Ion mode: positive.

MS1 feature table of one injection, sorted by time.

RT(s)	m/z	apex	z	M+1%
921	498.497	8.6e1	-	-
921	571.477	6.9e1	-	-
921	436.382	6.7e1	-	-
921	481.450	6.2e1	-	-
921	555.177	6.2e1	-	-
921	443.341	6.1e1	-	-
921	660.639	4.2e1	-	-
921	433.349	3.7e1	-	-
922	554.174	9.7e1	-	-
922	115.967	8.9e1	-	-
922	529.427	7.9e1	-	-
922	270.283	7.0e1	-	-
922	497.478	6.8e1	-	-
922	596.616	6.1e1	-	-
922	439.395	5.3e1	-	-
922	425.371	4.4e1	-	-
922	363.295	3.8e1	-	-
922	606.592	8.0e1	1	58
922	484.492	7.1e1	-	-
922	401.286	6.8e1	-	-
922	373.102	6.7e1	-	-
922	585.493	5.9e1	-	-
922	461.378	4.4e1	-	-
923	438.384	8.0e1	-	-
923	516.456	7.2e1	-	-
923	282.277	6.3e1	-	-
923	513.431	6.2e1	-	-
923	554.568	6.9e1	-	-
923	648.632	5.7e1	-	-
923	391.286	4.6e1	-	-
923	149.947	4.2e1	-	-
924	470.474	7.9e1	-	-
924	465.410	7.6e1	-	-
924	270.279	7.5e1	-	-
924	588.543	7.1e1	-	-
924	453.788	6.8e1	-	-
924	165.994	5.5e1	-	-
924	633.611	3.9e1	-	-
924	614.492	1.3e2	-	-
924	526.437	1.1e2	-	-
924	518.467	1.0e2	-	-
924	590.563	8.9e1	-	-
924	100.013	8.9e1	-	-
924	608.617	8.3e1	-	-
924	145.959	6.9e1	-	-
924	422.367	6.8e1	-	-
924	485.387	6.0e1	-	-
924	379.309	5.3e1	-	-
925	540.449	8.2e1	-	-
925	366.318	7.1e1	1	38
925	165.990	5.9e1	-	-
925	462.401	5.4e1	-	-
925	446.365	4.2e1	-	-
925	156.994	4.2e1	-	-
925	696.620	3.9e1	-	-
925	608.602	1.1e2	1	48
925	535.496	9.7e1	-	-
925	519.460	8.2e1	-	-
925	602.555	8.0e1	-	-
925	561.516	7.2e1	-	-
925	634.618	6.9e1	-	-
925	494.811	6.2e1	-	-
925	443.327	5.6e1	-	-
925	557.474	5.5e1	-	-
925	660.632	5.2e1	-	-
925	407.341	4.4e1	-	-
925	569.477	4.2e1	-	-
925	426.398	4.1e1	-	-
925	567.575	3.7e1	-	-
926	396.341	8.0e1	-	-
926	549.522	6.4e1	-	-
926	477.415	6.2e1	-	-
926	582.590	6.1e1	-	-
926	435.361	5.4e1	-	-
926	716.557	5.1e1	-	-
926	595.593	4.7e1	-	-
926	599.513	6.8e1	-	-
926	491.429	6.2e1	-	-
926	593.571	6.2e1	-	-
926	313.910	3.9e1	-	-
927	480.449	1.2e2	-	-
927	493.446	7.8e1	-	-
927	245.883	6.1e1	-	-
927	610.623	6.0e1	1	56
927	459.348	5.4e1	-	-
927	605.571	5.4e1	-	-
927	515.428	5.3e1	-	-
927	409.353	5.2e1	-	-
927	469.453	5.1e1	-	-
927	660.496	4.5e1	-	-
927	532.485	1.3e2	-	-
927	542.447	1.1e2	-	-
927	452.406	1.1e2	-	-
927	521.481	1.0e2	-	-
927	284.912	9.3e1	-	-
927	588.540	9.2e1	-	-
927	438.391	8.9e1	-	-
927	512.409	6.5e1	-	-
927	473.363	6.3e1	-	-
927	449.374	5.8e1	-	-
927	579.562	5.4e1	-	-
927	633.621	4.4e1	-	-
927	655.585	3.8e1	-	-
928	482.466	1.3e2	-	-
928	492.450	1.1e2	-	-
928	598.520	7.1e1	-	-
928	476.417	6.4e1	-	-
928	644.615	6.4e1	-	-
928	619.599	5.0e1	-	-
928	672.536	4.9e1	-	-
928	419.331	4.7e1	-	-
928	460.378	4.4e1	-	-
928	586.497	9.9e1	-	-
928	453.415	7.6e1	-	-
928	271.273	7.0e1	-	-
928	464.425	6.9e1	-	-
928	630.596	6.6e1	-	-
928	380.328	6.1e1	-	-
928	394.343	5.2e1	-	-
928	412.381	5.0e1	-	-
928	607.607	4.8e1	-	-
928	433.342	4.6e1	-	-
928	642.592	4.3e1	-	-
928	610.508	4.0e1	-	-
929	466.425	1.2e2	-	-
929	335.286	1.1e2	-	-
929	468.450	9.4e1	-	-
929	490.439	8.1e1	-	-
929	610.611	7.3e1	-	-
929	547.497	6.9e1	-	-
929	487.367	6.5e1	-	-
929	617.583	6.0e1	-	-
929	621.618	4.9e1	-	-
929	495.469	9.3e1	-	-
929	408.363	6.4e1	-	-
929	502.427	6.1e1	-	-
929	616.585	5.8e1	-	-
929	660.647	5.5e1	-	-
929	664.659	4.8e1	-	-
929	501.406	4.8e1	-	-
929	707.487	4.5e1	-	-
929	317.284	4.5e1	-	-
930	498.499	8.5e1	-	-
930	145.956	6.3e1	-	-
930	352.293	4.2e1	-	-
930	500.514	3.7e1	-	-
931	702.543	1.0e2	-	-
931	584.489	9.3e1	-	-
931	563.526	8.5e1	-	-
931	596.610	7.7e1	-	-
931	554.561	7.6e1	-	-
931	391.290	6.1e1	-	-
931	585.503	5.9e1	-	-
931	513.415	5.5e1	-	-
931	397.343	5.0e1	-	-
931	429.316	4.2e1	-	-
931	660.490	4.0e1	-	-
931	555.576	3.9e1	-	-
931	751.514	3.9e1	-	-
931	566.561	1.1e2	-	-
931	636.629	7.6e1	-	-
931	517.441	6.9e1	-	-
931	642.565	6.3e1	-	-
931	459.353	5.9e1	-	-
932	271.277	9.7e1	-	-
932	484.488	7.2e1	-	-
932	554.460	6.3e1	-	-
932	469.443	6.1e1	-	-
932	286.905	5.1e1	-	-
932	410.354	1.2e2	-	-
932	497.483	9.8e1	-	-
932	519.469	8.5e1	-	-
932	423.353	7.6e1	-	-
932	436.376	6.8e1	-	-
932	461.379	5.6e1	-	-
932	703.543	4.9e1	-	-
932	457.351	4.4e1	-	-
932	625.643	4.2e1	-	-
933	549.517	1.1e2	-	-
933	492.456	1.1e2	-	-
933	587.511	6.4e1	-	-
933	338.346	3.9e1	-	-
933	480.455	1.2e2	-	-
933	182.965	1.1e2	-	-
933	746.572	7.4e1	-	-
933	408.358	6.1e1	-	-
933	612.530	4.9e1	-	-
933	354.292	3.7e1	-	-
934	573.482	9.2e1	-	-
934	484.486	9.0e1	-	-
934	478.435	9.0e1	-	-
934	575.525	7.5e1	-	-
934	453.403	6.4e1	-	-
934	473.373	5.9e1	-	-
934	659.514	5.3e1	-	-
934	512.520	9.5e1	-	-
934	558.500	9.3e1	-	-
934	608.612	9.0e1	-	-
934	495.475	8.8e1	-	-
934	547.499	8.6e1	-	-
